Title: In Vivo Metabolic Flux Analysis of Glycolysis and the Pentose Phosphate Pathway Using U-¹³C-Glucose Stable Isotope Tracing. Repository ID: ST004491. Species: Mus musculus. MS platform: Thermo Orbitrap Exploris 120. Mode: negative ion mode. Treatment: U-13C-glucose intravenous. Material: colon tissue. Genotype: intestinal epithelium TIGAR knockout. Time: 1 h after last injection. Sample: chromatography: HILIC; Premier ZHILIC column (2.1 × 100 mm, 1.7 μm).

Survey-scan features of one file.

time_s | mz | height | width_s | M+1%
314 | 231.0623 | 1.8e6 | 2 | -
314 | 114.0197 | 9.6e5 | 4 | -
314 | 116.0071 | 7.1e5 | 4 | -
314 | 99.9258 | 4.0e5 | 4 | -
314 | 308.0724 | 3.5e5 | 3 | -
314 | 270.8773 | 2.7e5 | 3 | -
314 | 269.0878 | 2.7e5 | 2 | -
314 | 101.9338 | 2.6e5 | 3 | -
314 | 228.9446 | 2.1e5 | 4 | -
314 | 115.9207 | 1.4e6 | 2 | -
314 | 125.9653 | 1.3e6 | 3 | 10
314 | 143.9758 | 1.2e6 | 3 | 15
314 | 135.0403 | 9.1e5 | 2 | -
314 | 231.9555 | 6.3e5 | 4 | 18
314 | 134.8947 | 6.2e5 | 2 | -
314 | 406.0017 | 4.9e5 | 3 | 15
314 | 301.0654 | 3.6e5 | 4 | -
314 | 247.9711 | 3.1e5 | 9 | -
314 | 320.9874 | 3.1e5 | 4 | -
314 | 84.9387 | 3.4e5 | 3 | -
314 | 303.0236 | 3.2e5 | 4 | -
314 | 117.0104 | 2.6e5 | 2 | -
315 | 116.9286 | 1.5e6 | 1 | -
315 | 288.0531 | 8.7e5 | 3 | -
315 | 272.8832 | 8.0e5 | 5 | -
315 | 328.0585 | 6.3e5 | 5 | -
315 | 309.0317 | 3.3e5 | 3 | -
315 | 283.1299 | 3.0e5 | 2 | -
315 | 344.0323 | 2.5e5 | 5 | -
315 | 331.0137 | 2.2e5 | 3 | -
315 | 265.0830 | 4.3e5 | 2 | 13
315 | 289.0566 | 4.1e5 | 3 | -
315 | 346.9874 | 2.7e5 | 4 | -
315 | 272.0541 | 2.6e5 | 3 | -
316 | 243.0623 | 5.4e5 | 2 | 13
316 | 274.1045 | 3.5e5 | 2 | -
316 | 89.0244 | 8.2e5 | 2 | -
316 | 116.9286 | 2.0e6 | 2 | -
316 | 128.0356 | 6.1e5 | 1 | -
316 | 231.0986 | 3.8e5 | 2 | 10
316 | 136.8921 | 3.2e5 | 1 | -
317 | 133.0143 | 1.5e6 | 11 | -
317 | 134.8947 | 1.2e6 | 5 | -
317 | 136.8917 | 4.1e5 | 8 | -
317 | 173.0091 | 3.2e5 | 3 | -
317 | 236.9528 | 2.5e5 | 6 | -
317 | 200.0564 | 7.0e5 | 3 | -
317 | 99.0088 | 2.3e5 | 4 | -
317 | 201.0598 | 2.0e5 | 2 | -
317 | 334.1257 | 9.7e5 | 4 | 14
318 | 377.1136 | 3.1e5 | 3 | 21
318 | 504.0774 | 2.9e5 | 2 | 24
318 | 147.0299 | 6.0e5 | 3 | -
318 | 193.0354 | 2.7e5 | 6 | -
318 | 422.9539 | 1.6e6 | 2 | 17
318 | 287.9817 | 6.0e5 | 2 | 12
318 | 478.0480 | 3.4e5 | 3 | 37
318 | 326.0388 | 2.1e5 | 2 | -
319 | 647.0645 | 7.7e5 | 2 | 29
319 | 345.0104 | 6.0e5 | 3 | -
319 | 170.0459 | 4.0e5 | 2 | 19
319 | 669.0465 | 3.3e5 | 2 | 26
319 | 360.9844 | 3.1e5 | 3 | -
319 | 201.0255 | 2.9e5 | 7 | 19
319 | 401.0059 | 2.5e5 | 2 | -
319 | 442.9875 | 2.2e5 | 3 | -
319 | 630.1123 | 2.1e5 | 2 | 35
319 | 253.0500 | 9.7e5 | 2 | 14
319 | 333.0593 | 3.6e5 | 2 | 12
319 | 177.0507 | 2.3e5 | 1 | -
320 | 156.0302 | 1.4e6 | 1 | -
320 | 239.0343 | 4.8e5 | 3 | 10
320 | 168.9893 | 2.7e5 | 2 | -
320 | 112.0404 | 4.9e5 | 2 | 9
320 | 304.1150 | 3.7e5 | 3 | -
320 | 156.0303 | 1.6e6 | 2 | 12
320 | 177.0508 | 4.8e5 | 2 | -
320 | 160.0614 | 3.3e5 | 1 | -
320 | 371.0707 | 3.0e5 | 2 | 20
320 | 274.9657 | 2.7e5 | 2 | -
320 | 329.0605 | 2.5e5 | 2 | 31
320 | 694.1281 | 2.5e5 | 3 | 42
321 | 178.0541 | 2.2e5 | 2 | -
321 | 112.0404 | 4.1e5 | 1 | -
321 | 201.0255 | 3.1e5 | 3 | -
321 | 134.8947 | 1.2e6 | 5 | -
321 | 117.9287 | 3.4e5 | 8 | -
322 | 160.0615 | 1.3e6 | 2 | 7
322 | 182.0435 | 5.1e5 | 2 | 6
322 | 168.9893 | 2.5e5 | 4 | -
323 | 382.1004 | 8.8e5 | 2 | 29
323 | 195.9058 | 7.4e5 | 3 | 9
323 | 272.8832 | 6.1e5 | 3 | -
323 | 323.1461 | 4.1e5 | 3 | 14
323 | 154.0622 | 2.5e5 | 4 | 7
323 | 176.8953 | 2.2e5 | 4 | -
323 | 101.0244 | 1.9e6 | 1 | -
323 | 117.9287 | 3.6e5 | 2 | -
323 | 154.9474 | 3.3e5 | 4 | -
323 | 141.0169 | 7.6e5 | 12 | -
323 | 663.0482 | 3.3e5 | 3 | 54
323 | 192.9114 | 2.3e5 | 3 | -
323 | 172.9580 | 2.1e5 | 5 | -
323 | 78.9590 | 5.2e5 | 1 | -
323 | 171.0064 | 4.8e5 | 1 | -
323 | 146.0176 | 3.0e5 | 1 | -
323 | 412.0317 | 2.7e5 | 2 | 22
324 | 201.0255 | 2.8e5 | 4 | -
324 | 102.0278 | 1.1e6 | 2 | -
324 | 200.9497 | 9.0e5 | 2 | 17
324 | 146.0176 | 6.2e5 | 2 | -
324 | 103.0311 | 4.6e5 | 2 | -
324 | 337.0777 | 4.2e5 | 4 | 21
324 | 147.0210 | 3.4e5 | 2 | -
324 | 333.0593 | 3.1e5 | 2 | 11
324 | 156.9599 | 2.7e5 | 1 | -
325 | 73.0295 | 1.1e6 | 1 | -
325 | 193.0264 | 3.9e5 | 2 | -
325 | 480.1835 | 2.5e5 | 3 | 30
325 | 368.0120 | 3.0e5 | 2 | -
325 | 248.9838 | 2.7e5 | 3 | -
325 | 268.9372 | 1.4e6 | 2 | 11
325 | 365.0020 | 1.0e6 | 2 | 21
325 | 391.0325 | 9.6e5 | 4 | 20
325 | 212.9626 | 6.8e5 | 2 | -
325 | 363.0334 | 4.4e5 | 2 | -
325 | 380.9759 | 4.0e5 | 2 | 20
325 | 752.0599 | 2.9e5 | 2 | -
325 | 390.0362 | 2.7e5 | 4 | -
325 | 178.8842 | 1.8e6 | 1 | -
325 | 258.0385 | 1.6e6 | 2 | 9
325 | 369.9757 | 9.4e5 | 2 | -
325 | 402.9867 | 8.4e5 | 2 | 17
325 | 234.9106 | 7.6e5 | 2 | -
325 | 537.0156 | 5.4e5 | 2 | 22
325 | 384.9772 | 4.2e5 | 2 | -
325 | 351.9190 | 4.1e5 | 2 | -
325 | 349.0401 | 3.6e5 | 2 | -
325 | 540.0259 | 3.1e5 | 1 | -
325 | 304.1150 | 2.5e5 | 3 | -
325 | 552.9900 | 2.4e5 | 2 | -
325 | 179.8845 | 2.3e5 | 3 | -
325 | 217.0161 | 2.1e5 | 3 | -
326 | 401.0255 | 1.6e6 | 2 | 17
326 | 250.9727 | 8.0e5 | 2 | -
326 | 197.8950 | 7.8e5 | 4 | 15
326 | 409.0431 | 7.2e5 | 5 | -
326 | 303.0487 | 5.3e5 | 2 | -
326 | 265.1479 | 4.8e5 | 5 | -
326 | 405.9967 | 3.3e5 | 2 | -
326 | 538.9795 | 3.0e5 | 1 | -
326 | 404.0357 | 3.0e5 | 1 | -
326 | 502.9120 | 2.5e5 | 1 | -
326 | 580.0465 | 2.1e5 | 4 | -
326 | 112.0517 | 9.2e5 | 21 | -
326 | 211.0013 | 6.6e5 | 3 | -
326 | 96.9601 | 4.5e5 | 4 | -
326 | 803.0801 | 3.8e5 | 2 | 65
326 | 194.9004 | 3.6e5 | 4 | -
326 | 209.0303 | 3.4e5 | 5 | -
326 | 216.9846 | 3.1e5 | 2 | -
326 | 374.0858 | 2.6e5 | 1 | -
326 | 253.0499 | 2.5e5 | 3 | -
326 | 800.0700 | 8.4e5 | 2 | 42
326 | 328.9371 | 7.9e5 | 2 | -
326 | 202.9689 | 7.1e5 | 3 | -
326 | 216.9445 | 4.7e5 | 2 | -
326 | 795.1984 | 4.2e5 | 2 | -
326 | 816.0437 | 3.6e5 | 2 | 36
326 | 645.0336 | 3.3e5 | 3 | 46
326 | 402.9948 | 1.5e6 | 2 | 11
326 | 203.0866 | 1.3e6 | 3 | -
326 | 172.0008 | 1.1e6 | 1 | -
326 | 111.0200 | 3.4e5 | 3 | -
326 | 298.0239 | 2.4e5 | 3 | -
327 | 99.0088 | 1.9e6 | 2 | -
327 | 74.0329 | 1.8e6 | 2 | -
327 | 195.9920 | 1.5e6 | 1 | -
327 | 119.0261 | 1.5e6 | 2 | -
327 | 75.0362 | 6.2e5 | 2 | -
327 | 100.0121 | 3.3e5 | 2 | -
327 | 367.9599 | 2.9e5 | 3 | -
327 | 382.9605 | 2.8e5 | 2 | -
327 | 712.0191 | 2.4e5 | 2 | -
327 | 705.9995 | 1.5e6 | 2 | 49
327 | 628.0561 | 1.4e6 | 3 | 44
327 | 519.0538 | 1.0e6 | 3 | 18
327 | 179.8920 | 9.1e5 | 2 | -
327 | 201.0710 | 7.3e5 | 3 | 22
327 | 364.9500 | 5.9e5 | 3 | 17
327 | 709.0087 | 4.6e5 | 2 | -
327 | 684.0512 | 3.9e5 | 2 | 43
327 | 170.9973 | 3.6e5 | 2 | -
327 | 710.0127 | 3.5e5 | 1 | -
327 | 631.0663 | 3.3e5 | 3 | 59
327 | 151.5198 | 2.3e5 | 2 | -
327 | 408.0467 | 2.1e5 | 5 | -
327 | 563.0682 | 2.0e5 | 2 | -
327 | 344.0144 | 9.8e5 | 3 | 14
327 | 644.0304 | 6.2e5 | 3 | -
327 | 302.5335 | 5.5e5 | 2 | 32
327 | 400.9708 | 3.5e5 | 2 | -
327 | 399.0098 | 3.5e5 | 3 | -
327 | 350.0498 | 3.2e5 | 2 | -
327 | 74.0247 | 2.5e5 | 16 | -
327 | 180.8999 | 1.9e6 | 2 | -
327 | 133.0143 | 1.3e6 | 1 | -
327 | 165.0405 | 7.1e5 | 5 | -
327 | 192.8999 | 6.9e5 | 3 | -
327 | 954.1209 | 6.3e5 | 2 | 61
327 | 220.8948 | 3.1e5 | 2 | -
327 | 577.0588 | 2.8e5 | 2 | -
327 | 686.1411 | 2.3e5 | 3 | -
327 | 106.9808 | 2.2e5 | 2 | -
327 | 976.1026 | 2.1e5 | 2 | -
327 | 232.8949 | 2.0e5 | 3 | -
327 | 164.9050 | 2.0e5 | 4 | -
328 | 314.0188 | 1.3e6 | 2 | 14
328 | 242.0340 | 6.0e5 | 2 | -
328 | 266.9216 | 5.3e5 | 2 | -
328 | 345.0088 | 3.3e5 | 2 | -
328 | 181.9001 | 2.8e5 | 4 | -
328 | 193.9033 | 2.8e5 | 3 | -
328 | 251.9672 | 2.2e5 | 2 | -
328 | 269.9316 | 2.0e5 | 2 | -
328 | 341.9988 | 2.1e6 | 2 | 12
328 | 517.0379 | 1.8e6 | 2 | 22
328 | 695.0868 | 1.8e6 | 2 | 30
328 | 179.8921 | 1.2e6 | 2 | -
328 | 446.9651 | 1.1e6 | 2 | -
328 | 380.9450 | 8.5e5 | 2 | 25
328 | 269.9160 | 7.2e5 | 3 | -
328 | 248.9571 | 6.9e5 | 2 | -
328 | 398.9555 | 6.1e5 | 2 | 20
328 | 383.9550 | 6.1e5 | 2 | -
328 | 228.9575 | 4.7e5 | 2 | -
328 | 717.0688 | 4.3e5 | 2 | -
328 | 349.9033 | 3.9e5 | 2 | -
328 | 85.0043 | 3.6e5 | 9 | -
328 | 401.9658 | 3.5e5 | 2 | -
328 | 272.9261 | 3.3e5 | 3 | -
328 | 79.9573 | 3.3e5 | 2 | -
328 | 158.9391 | 3.2e5 | 9 | -
328 | 197.9027 | 3.1e5 | 3 | -
328 | 544.0392 | 2.7e5 | 1 | -
328 | 960.1376 | 2.4e5 | 2 | -
328 | 250.9055 | 2.3e5 | 2 | -
328 | 351.0531 | 2.1e5 | 2 | -
328 | 369.0217 | 9.5e5 | 3 | 10
328 | 147.0299 | 7.0e5 | 2 | -
328 | 788.0899 | 6.1e5 | 3 | 30
328 | 520.0474 | 5.9e5 | 2 | 13
328 | 361.0178 | 2.9e5 | 3 | -
329 | 131.0350 | 9.0e5 | 2 | -
329 | 473.0570 | 4.8e5 | 2 | 36
329 | 384.9957 | 4.8e5 | 2 | 19
329 | 87.0451 | 4.0e5 | 2 | -
329 | 648.0961 | 3.2e5 | 2 | 51
329 | 804.0637 | 2.6e5 | 3 | 25
329 | 136.0074 | 8.8e5 | 2 | -
329 | 470.0470 | 8.2e5 | 2 | 36
329 | 174.9469 | 4.5e5 | 2 | -
329 | 103.0037 | 3.9e5 | 4 | -
329 | 112.0121 | 3.7e5 | 2 | -
329 | 472.0536 | 2.8e5 | 1 | -
329 | 154.0180 | 2.4e5 | 2 | -
329 | 133.0143 | 1.8e6 | 4 | -
329 | 399.9742 | 1.1e6 | 2 | 26
329 | 303.0591 | 5.8e5 | 2 | -
329 | 306.0693 | 3.2e5 | 2 | -
329 | 130.0227 | 2.7e5 | 1 | -
329 | 217.9799 | 2.5e5 | 2 | -
329 | 239.9618 | 8.6e5 | 2 | -
329 | 254.9912 | 6.4e5 | 2 | -
329 | 752.1322 | 5.5e5 | 2 | 29
329 | 173.0091 | 3.1e5 | 4 | -
329 | 255.9357 | 3.0e5 | 2 | -
329 | 426.0128 | 2.3e5 | 3 | -
329 | 304.0622 | 2.0e5 | 2 | -
330 | 481.0501 | 1.2e6 | 2 | 14
330 | 148.0333 | 6.2e5 | 1 | -
330 | 132.0303 | 4.0e5 | 7 | -
330 | 274.1045 | 4.0e5 | 2 | 27
330 | 273.9661 | 2.4e5 | 2 | -
330 | 174.0408 | 8.6e5 | 2 | -
330 | 128.0354 | 5.2e5 | 3 | 15
330 | 156.0303 | 2.3e5 | 2 | -
330 | 175.0441 | 2.1e5 | 2 | -
330 | 85.0295 | 5.8e5 | 4 | -
330 | 184.9547 | 3.9e5 | 3 | 17
330 | 243.0986 | 3.1e5 | 2 | 20
330 | 103.0401 | 2.6e5 | 3 | -
330 | 251.0036 | 2.5e5 | 2 | 19
330 | 266.0883 | 2.0e5 | 3 | -
331 | 328.9372 | 6.5e5 | 5 | 9
331 | 115.0037 | 6.1e5 | 1 | -
331 | 136.0332 | 3.0e5 | 5 | -
331 | 337.0556 | 3.2e5 | 3 | -
331 | 229.0119 | 1.3e6 | 4 | 13
332 | 96.9696 | 1.9e6 | 1 | -
332 | 101.0244 | 5.9e5 | 4 | -
332 | 141.0170 | 5.8e5 | 12 | -
332 | 154.9474 | 3.3e5 | 6 | -
332 | 201.0255 | 2.9e5 | 5 | -
332 | 232.0220 | 2.7e5 | 3 | -
332 | 172.9579 | 2.2e5 | 6 | -
332 | 270.9681 | 2.1e5 | 3 | -
332 | 88.0404 | 3.8e5 | 13 | -
332 | 429.0582 | 5.3e5 | 2 | 12
333 | 134.8947 | 9.5e5 | 5 | -
333 | 115.0037 | 7.2e5 | 3 | -
333 | 195.0510 | 3.6e5 | 8 | 9
333 | 117.9287 | 3.5e5 | 7 | -
333 | 136.8917 | 3.5e5 | 8 | -
333 | 160.0251 | 4.6e5 | 2 | -
333 | 415.0623 | 3.3e5 | 2 | 12
333 | 376.0901 | 2.5e5 | 2 | 32
333 | 667.1263 | 2.2e5 | 2 | -
334 | 432.9844 | 1.2e6 | 2 | 12
334 | 89.0244 | 1.0e6 | 4 | -
334 | 753.1877 | 3.5e5 | 2 | 32
334 | 134.0176 | 3.3e5 | 7 | -
334 | 246.9551 | 3.0e5 | 2 | -
334 | 85.0295 | 1.1e6 | 2 | -
334 | 195.9058 | 7.0e5 | 7 | -
334 | 599.0761 | 2.4e5 | 2 | 25
334 | 246.0376 | 1.0e6 | 2 | -
334 | 273.0381 | 5.2e5 | 3 | 20
334 | 192.9114 | 3.2e5 | 7 | -
334 | 236.9528 | 2.5e5 | 7 | -
335 | 249.0477 | 1.0e6 | 2 | -
335 | 244.0309 | 1.0e6 | 3 | -
335 | 245.0345 | 6.1e5 | 2 | -
335 | 487.0624 | 5.7e5 | 2 | 32
335 | 325.0307 | 4.0e5 | 2 | 15
335 | 247.0410 | 3.8e5 | 2 | -
335 | 248.0444 | 3.1e5 | 2 | -
335 | 176.8953 | 2.5e5 | 4 | -
335 | 509.0442 | 2.5e5 | 2 | 26
335 | 217.0030 | 5.8e5 | 10 | 8
335 | 229.0830 | 6.6e5 | 1 | -
335 | 272.8832 | 4.7e5 | 6 | -
335 | 173.0091 | 4.2e5 | 4 | 20
335 | 282.0289 | 1.4e6 | 2 | 11
335 | 75.0088 | 1.1e6 | 2 | -
335 | 112.0122 | 5.0e5 | 3 | -
335 | 362.9864 | 3.7e5 | 2 | -
335 | 569.1033 | 2.0e5 | 1 | -
336 | 342.9527 | 1.9e6 | 1 | 8
336 | 328.0345 | 1.0e6 | 1 | 11
336 | 274.8722 | 8.5e5 | 1 | -
336 | 207.0146 | 8.4e5 | 1 | -
336 | 165.0405 | 7.2e5 | 2 | -
336 | 328.9372 | 7.2e5 | 1 | -
336 | 103.0037 | 5.9e5 | 2 | -
336 | 306.9399 | 5.2e5 | 1 | -
336 | 270.9317 | 3.0e5 | 1 | -
336 | 172.9547 | 2.7e5 | 1 | -
336 | 607.0592 | 2.3e5 | 2 | -
336 | 216.9284 | 9.1e5 | 1 | -
336 | 341.0044 | 8.8e5 | 2 | 12
336 | 540.0540 | 5.1e5 | 2 | 15
336 | 296.8201 | 4.7e5 | 1 | -
336 | 254.9133 | 3.4e5 | 3 | -
336 | 423.0225 | 2.8e5 | 1 | -
336 | 705.0359 | 2.5e5 | 2 | -
336 | 460.9632 | 2.4e5 | 1 | -
336 | 336.8876 | 2.1e5 | 1 | -
336 | 538.0473 | 6.4e5 | 2 | 42
336 | 198.9179 | 6.4e5 | 5 | -
336 | 198.8932 | 5.3e5 | 1 | -
336 | 152.9864 | 4.2e5 | 2 | -
336 | 803.0131 | 3.9e5 | 2 | -
336 | 179.8844 | 3.7e5 | 3 | -
336 | 202.9690 | 3.3e5 | 2 | -
336 | 434.8643 | 2.2e5 | 1 | -
336 | 280.0133 | 2.1e5 | 1 | -
336 | 314.9054 | 1.2e6 | 4 | -
336 | 330.8794 | 5.8e5 | 4 | -
336 | 462.9272 | 5.1e5 | 2 | -
336 | 412.8823 | 4.2e5 | 4 | -
336 | 134.0176 | 4.0e5 | 2 | -
336 | 232.9024 | 3.7e5 | 4 | -
337 | 334.8797 | 1.6e6 | 3 | 8
337 | 265.1480 | 3.8e5 | 5 | -
337 | 610.7996 | 3.4e5 | 3 | -
337 | 683.0538 | 1.6e6 | 2 | 17
337 | 390.9003 | 1.1e6 | 3 | -
337 | 781.0309 | 7.8e5 | 2 | 17
337 | 547.1213 | 7.6e5 | 3 | 19
337 | 298.8583 | 5.1e5 | 2 | -
337 | 174.9469 | 4.3e5 | 5 | -
337 | 448.9113 | 3.3e5 | 2 | -
337 | 398.8862 | 3.0e5 | 3 | -
337 | 428.8562 | 2.7e5 | 4 | -
337 | 902.9536 | 2.5e5 | 2 | -
337 | 879.0076 | 6.3e5 | 2 | 33
337 | 488.8771 | 4.5e5 | 2 | -
337 | 436.8279 | 3.8e5 | 3 | -
337 | 586.8542 | 2.6e5 | 2 | -
